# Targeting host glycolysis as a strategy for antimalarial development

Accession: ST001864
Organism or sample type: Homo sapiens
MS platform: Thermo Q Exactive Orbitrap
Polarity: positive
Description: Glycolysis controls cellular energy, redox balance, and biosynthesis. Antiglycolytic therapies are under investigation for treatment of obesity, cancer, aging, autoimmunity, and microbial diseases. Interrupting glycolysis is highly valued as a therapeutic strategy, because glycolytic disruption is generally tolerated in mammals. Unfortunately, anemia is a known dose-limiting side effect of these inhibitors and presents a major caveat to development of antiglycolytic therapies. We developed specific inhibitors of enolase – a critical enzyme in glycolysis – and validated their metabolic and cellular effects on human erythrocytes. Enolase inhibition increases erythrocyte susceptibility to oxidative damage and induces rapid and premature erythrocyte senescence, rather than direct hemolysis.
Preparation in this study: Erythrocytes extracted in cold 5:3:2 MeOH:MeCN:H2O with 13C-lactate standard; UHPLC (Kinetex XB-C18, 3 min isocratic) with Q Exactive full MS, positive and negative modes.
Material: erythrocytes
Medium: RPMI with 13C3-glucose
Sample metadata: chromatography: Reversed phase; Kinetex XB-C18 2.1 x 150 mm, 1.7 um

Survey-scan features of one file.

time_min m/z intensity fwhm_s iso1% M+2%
1.19 140.068 3.3e7 3 - -
1.19 222.037 3.0e7 3 - -
1.19 219.027 2.7e7 3 7 7
1.19 129.066 1.4e7 3 - -
1.19 90.056 9.5e6 3 - -
1.19 131.118 7.0e6 11 - -
1.19 74.061 6.7e6 3 - -
1.19 120.066 5.0e6 3 - -
1.19 114.067 4.5e6 3 - -
1.19 257.147 2.9e6 2 - -
1.19 159.076 2.3e6 3 - -
1.19 224.035 1.9e6 2 - -
1.19 160.097 1.8e6 3 - -
1.19 149.023 1.6e6 4 - -
1.19 230.114 1.5e6 3 - -
1.19 113.108 1.3e6 3 - -
1.19 85.029 7.9e5 3 - -
1.19 86.061 6.9e5 3 - -
1.19 184.073 6.6e5 5 - -
1.19 163.978 3.2e5 4 - -
1.20 132.077 4.1e8 3 4 -
1.20 116.071 7.1e7 3 5 -
1.20 146.118 1.7e7 3 - -
1.20 170.033 8.4e6 3 - -
1.20 70.066 4.9e6 3 - -
1.20 133.074 4.7e6 2 - -
1.20 123.055 4.6e6 2 - -
1.20 138.055 3.2e6 2 - -
1.20 154.059 3.2e6 2 - -
1.20 136.048 2.5e6 3 - -
1.20 244.079 2.5e6 4 - -
1.20 260.053 2.3e6 2 - -
1.20 104.071 1.4e6 3 - -
1.20 184.090 1.2e6 3 - -
1.20 406.129 8.1e5 4 - -
1.21 81.018 1.3e8 2 - -
1.21 204.123 3.1e7 3 10 -
1.21 160.133 1.3e7 3 7 -
1.21 182.058 7.2e6 2 - -
1.21 79.018 6.6e6 6 - -
1.21 192.159 5.5e6 4 8 -
1.21 268.052 3.3e6 2 - -
1.21 249.494 2.6e6 3 - -
1.21 370.175 2.4e6 2 - -
1.21 262.128 2.2e6 2 - -
1.21 319.505 2.1e6 2 - -
1.21 170.081 2.1e6 2 - -
1.21 186.112 1.6e6 2 - -
1.21 214.141 1.3e6 4 - -
1.21 188.128 1.1e6 3 - -
1.21 175.108 8.1e5 2 - -
1.21 172.133 8.1e5 3 - -
1.21 189.123 5.4e5 3 - -
1.21 152.071 4.3e5 2 - -
1.22 132.102 1.7e8 2 6 -
1.22 86.097 5.5e7 2 5 -
1.22 123.056 3.4e7 2 6 -
1.22 116.977 3.2e7 4 3 8
1.22 179.017 2.5e7 4 5 9
1.22 182.081 1.9e7 2 - -
1.22 79.019 1.8e7 3 - -
1.22 150.058 1.7e7 2 6 -
1.22 241.155 1.4e7 2 - -
1.22 230.096 1.3e7 2 10 -
1.22 72.082 9.3e6 2 - -
1.22 136.076 8.6e6 2 - -
1.22 144.102 8.6e6 3 - -
1.22 229.155 6.8e6 3 - -
1.22 120.081 6.1e6 6 8 -
1.22 218.139 5.6e6 2 - -
1.22 137.046 5.1e6 2 - -
1.22 375.224 4.9e6 2 - -
1.22 133.032 4.0e6 2 - -
1.22 714.643 3.9e6 2 - -
1.22 714.726 3.8e6 3 - -
1.22 249.243 3.8e6 2 26 -
1.22 153.139 3.7e6 2 - -
1.22 165.055 3.7e6 2 - -
1.22 210.116 3.6e6 2 - -
1.22 779.700 3.3e6 2 - -
1.22 134.027 3.3e6 2 - -
1.22 314.155 3.1e6 2 - -
1.22 291.271 3.0e6 2 - -
1.22 779.518 2.9e6 2 - -
1.22 779.428 2.9e6 3 - -
1.22 857.471 2.9e6 2 - -
1.22 779.610 2.9e6 2 - -
1.22 468.195 2.8e6 2 - -
1.22 142.030 2.7e6 4 - -
1.22 102.003 2.7e6 4 - -
1.22 313.868 2.6e6 2 - -
1.22 548.765 2.6e6 3 - -
1.22 291.471 2.5e6 3 - -
1.22 379.014 2.5e6 2 94 -
1.22 186.106 2.3e6 2 - -
1.22 549.015 2.2e6 3 - -
1.22 371.843 2.2e6 2 59 -
1.22 714.477 2.2e6 2 99 -
1.22 714.559 2.1e6 3 172 -
1.22 363.836 2.1e6 3 - -
1.22 104.053 2.0e6 2 - -
1.22 779.883 2.0e6 2 - -
1.22 372.094 2.0e6 4 - -
1.22 857.269 1.7e6 2 - -
1.22 411.185 1.6e6 2 - -
1.22 213.142 1.6e6 6 - -
1.22 246.091 1.5e6 2 - -
1.22 731.016 1.4e6 2 183 -
1.22 300.278 1.4e6 4 - -
1.22 147.044 1.4e6 2 - -
1.22 856.433 1.3e6 2 - -
1.22 262.165 1.3e6 2 - -
1.22 714.976 1.3e6 2 - -
1.22 294.074 1.2e6 2 - -
1.22 368.339 1.1e6 2 - -
1.22 215.139 9.4e5 2 - -
1.22 174.149 9.1e5 4 - -
1.22 856.768 8.8e5 2 - -
1.22 299.887 7.3e5 4 - -
1.22 727.168 5.0e5 4 - -
1.22 231.170 4.1e5 5 - -
1.22 137.503 3.4e5 2 - -
1.23 101.004 3.0e8 4 2 5
1.23 366.179 3.8e7 3 35 -
1.23 366.012 2.7e7 3 102 -
1.23 414.215 2.1e7 7 23 7
1.23 439.213 1.7e7 3 - -
1.23 439.414 1.3e7 3 - -
1.23 439.012 1.2e7 3 - -
1.23 439.614 6.6e6 4 - -
1.23 166.086 6.4e6 3 12 -
1.23 314.011 4.6e6 2 - -
1.23 439.815 3.1e6 3 - -
1.23 364.087 2.7e6 2 - -
1.23 779.336 2.0e6 2 - -
1.23 790.470 2.0e6 6 38 -
1.23 364.338 1.6e6 2 - -
1.23 411.386 1.4e6 2 - -
1.23 368.590 1.4e6 2 - -
1.23 342.989 1.3e6 2 - -
1.23 614.357 1.2e6 2 - -
1.23 297.877 1.2e6 4 - -
1.23 342.822 1.1e6 3 - -
1.23 392.183 8.5e5 4 - -
1.23 294.275 8.3e5 4 - -
1.23 233.079 7.3e5 6 - -
1.23 522.328 6.1e5 3 - -
1.23 217.105 5.0e5 4 - -
1.24 379.181 3.6e6 3 43 -
1.24 773.493 1.5e6 6 57 -
1.24 217.044 9.3e5 11 - -
1.24 367.836 7.7e5 4 - -
1.24 225.030 7.4e5 6 - -
1.24 157.046 5.7e5 8 - -
1.25 398.241 6.9e6 6 22 -
1.25 79.017 3.6e6 8 - -
1.25 138.018 1.6e6 11 - -
1.25 225.010 1.2e6 10 - -
1.25 65.994 1.1e6 5 - -
1.25 83.022 6.4e5 29 - -
1.25 74.097 3.5e5 16 - -
1.26 79.019 2.4e7 4 - -
1.26 376.259 1.0e7 6 23 2
1.26 205.097 4.7e6 6 13 -
1.26 789.467 4.1e6 6 - -
1.26 157.028 1.4e6 4 - -
1.26 261.110 1.0e6 6 - -
1.26 203.053 9.9e5 4 - -
1.26 209.957 6.4e5 5 - -
1.26 245.136 4.6e5 4 - -
1.26 370.031 4.4e5 7 - -
1.27 188.071 8.7e6 6 15 -
1.27 523.313 9.8e5 4 - -
1.27 137.503 7.6e5 4 - -
1.27 127.513 4.2e5 12 - -
1.27 144.081 4.2e5 4 - -
1.28 393.286 4.1e6 6 19 -
1.28 247.144 4.1e6 4 16 -
1.28 120.048 2.7e6 9 - -
1.28 102.055 2.5e6 5 - -
1.28 386.159 1.8e6 6 - -
1.28 74.025 1.4e6 7 - -
1.28 390.010 9.2e5 9 - -
1.28 243.572 8.9e5 2 - -
1.28 509.297 8.6e5 4 - -
1.28 147.005 8.2e5 3 - -
1.28 189.531 7.3e5 7 - -
1.28 146.060 6.2e5 3 - -
1.28 372.143 4.8e5 4 - -
1.28 271.974 4.7e5 7 - -
1.28 240.556 3.8e5 4 - -
1.29 157.035 2.4e8 22 4 10
1.29 148.060 4.4e7 6 5 -
1.29 134.045 3.8e7 6 4 -
1.29 84.045 5.3e6 7 - -
1.29 88.040 5.1e6 6 - -
1.29 80.028 4.8e6 28 - -
1.29 158.035 3.7e6 23 - -
1.29 116.035 3.5e6 6 - -
1.29 473.120 3.1e6 6 16 -
